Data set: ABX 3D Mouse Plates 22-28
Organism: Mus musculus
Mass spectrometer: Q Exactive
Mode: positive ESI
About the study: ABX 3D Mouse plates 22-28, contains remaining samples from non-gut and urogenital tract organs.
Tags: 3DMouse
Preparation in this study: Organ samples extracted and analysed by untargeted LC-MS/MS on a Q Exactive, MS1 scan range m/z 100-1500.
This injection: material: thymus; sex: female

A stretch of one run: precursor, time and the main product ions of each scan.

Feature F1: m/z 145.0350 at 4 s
122.0191:1000 121.9657:128 84.9597:108 97.0075:58 104.0085:34 118.9672:33

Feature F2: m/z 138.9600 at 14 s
74.0966:1000 114.0891:84

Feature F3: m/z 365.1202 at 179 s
220.0095:1000 276.0716:757 244.0994:112 277.0749:68 188.0372:51 221.0123:39 138.0372:32

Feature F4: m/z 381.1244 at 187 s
194.0995:1000 292.0756:708 138.0370:306 260.1053:120 236.0151:55 262.1207:41 161.1196:38 179.8661:31

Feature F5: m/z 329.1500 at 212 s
184.0426:1000 240.1043:751 194.0998:208 208.1343:121 208.0849:65 82.9095:50

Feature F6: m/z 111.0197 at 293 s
88.0042:1000 87.0040:584 70.9420:521 97.0095:441 89.0019:282 88.9523:184 98.0070:123 70.9580:98 77.9989:90 69.9342:31

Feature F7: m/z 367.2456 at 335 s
367.2458:1000 90.9767:266 293.2108:118 71.0858:113 304.3414:64 64.9300:63 84.0841:62

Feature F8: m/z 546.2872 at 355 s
184.0732:1000 185.0766:256 86.0964:141 361.2742:86 186.0778:71 124.9998:68 104.1067:49 81.0700:47 167.9798:47

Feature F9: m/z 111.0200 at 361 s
88.0042:1000 87.0040:561 97.0095:407 89.0019:251 70.9420:241 77.9989:107 88.9523:80 98.0073:78 96.0091:49 78.9990:43 70.9582:31

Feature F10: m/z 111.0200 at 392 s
88.0042:1000 87.0040:455 97.0094:353 89.0019:233 70.9420:112 98.0070:78 77.9988:72 88.9524:37 78.9990:33 96.0092:31

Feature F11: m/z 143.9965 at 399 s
121.9660:1000 84.9598:775 122.0191:704 120.9646:408 116.9717:250 79.0181:213 62.9293:156 102.9701:105 88.0232:99 120.0234:96 103.9556:89 70.0129:88 61.9281:87 118.9672:68 114.9561:36 119.9687:36 56.9653:35 97.0076:31

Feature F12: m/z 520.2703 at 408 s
477.2287:1000 172.9522:590 154.9415:568 210.9670:521 136.9312:153 459.2198:141 228.9791:125 184.0735:114 197.9824:111 520.2704:110 192.9575:103 104.1073:101 341.2393:77 192.2468:66 88.9786:57

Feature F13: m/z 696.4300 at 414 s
184.0732:1000 86.0965:307 513.3535:138 146.9818:70 423.7574:45 67.0546:41 683.7054:40 660.6421:39 383.2859:37 510.6739:36 172.0467:34 61.9751:31 104.1065:31

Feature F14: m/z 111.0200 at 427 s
88.0042:1000 97.0094:338 87.0040:308 89.0019:203 98.0070:67 70.9420:53 77.9988:45

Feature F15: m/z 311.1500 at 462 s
189.0055:1000 185.0107:496 174.9898:483 203.0210:410 131.0003:259 199.0262:231 143.0002:197 170.9947:179 157.0154:169 167.0363:165 140.9843:143 181.0526:118 195.0673:112 153.0207:111 145.0157:92 209.0841:58 217.0364:54 69.0703:54 116.9846:52 171.0311:42 57.0704:42 213.0421:40

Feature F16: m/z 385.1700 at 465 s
385.1671:1000 189.0059:900 174.9901:516 197.0106:272 140.9845:244 215.0207:229 211.0265:228 143.0002:228 170.9951:224 237.0426:134 185.0109:104 203.0210:102 209.0113:99 166.9997:98 223.0254:96 186.9899:89 184.0733:86 271.0996:83 169.0146:80 116.9844:78 207.0315:75 207.0683:75

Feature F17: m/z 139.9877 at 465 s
116.9718:1000 57.9352:175 98.9612:92 74.0966:79 139.9877:46

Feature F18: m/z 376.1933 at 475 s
335.1664:1000 333.1512:166 336.1712:129 334.1679:125 331.1360:41 255.0682:30

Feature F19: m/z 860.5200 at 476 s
184.0732:1000 86.0965:298 283.9990:159 268.0034:131 185.0771:43 124.9999:40 146.9818:31

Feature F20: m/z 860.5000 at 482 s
184.0732:1000 86.0965:234 283.9998:170 268.0028:108 185.0767:71 124.9993:68 104.1067:32

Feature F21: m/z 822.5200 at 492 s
184.0731:1000 86.0964:530 146.9813:236 639.4581:95 124.9996:49 469.7337:48 209.0051:43

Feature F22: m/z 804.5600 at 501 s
184.0732:1000 86.0965:243 146.9816:214 185.0769:67 124.9997:61

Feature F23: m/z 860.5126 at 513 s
184.0732:1000 283.9981:289 268.0038:283 86.0964:227 124.9997:67 322.0121:38 104.1070:32

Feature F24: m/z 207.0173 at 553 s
115.9640:1000 133.9743:204 165.1137:105 165.9910:71 184.0015:70 166.0975:32 116.9721:31 148.0869:31

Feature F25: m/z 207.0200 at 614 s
115.9640:1000 133.9745:288 184.0011:133 165.9909:114 165.1132:32

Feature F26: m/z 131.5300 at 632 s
88.0043:1000 97.0095:392 115.9639:185 89.0020:151 62.9294:151 116.9721:141 121.9661:130 98.0072:114 57.9352:57

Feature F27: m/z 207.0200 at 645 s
115.9640:1000 133.9746:219 184.0020:113 165.9910:73 156.9903:50

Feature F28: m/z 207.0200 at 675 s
115.9640:1000 133.9743:258 184.0018:113 58.0656:31

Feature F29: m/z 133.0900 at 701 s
89.0598:1000 123.9644:906 64.9275:688 89.0018:605 98.0071:305 105.9536:119 117.9597:112 59.9307:83 90.0010:81 57.9020:77 95.9579:71 71.0290:63

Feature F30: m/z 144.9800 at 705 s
121.9659:1000 62.9293:198 103.9554:171 144.9819:43

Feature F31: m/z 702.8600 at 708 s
226.9514:1000 158.9640:564 90.9765:521 184.0731:215 362.9264:113 294.9382:74

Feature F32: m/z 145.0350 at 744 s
122.0191:1000 121.9660:968 62.9294:170 103.9554:129 84.9597:117 126.9553:69 90.9475:68 55.9348:53 118.9674:51 97.0074:48 72.9374:45 104.0086:36
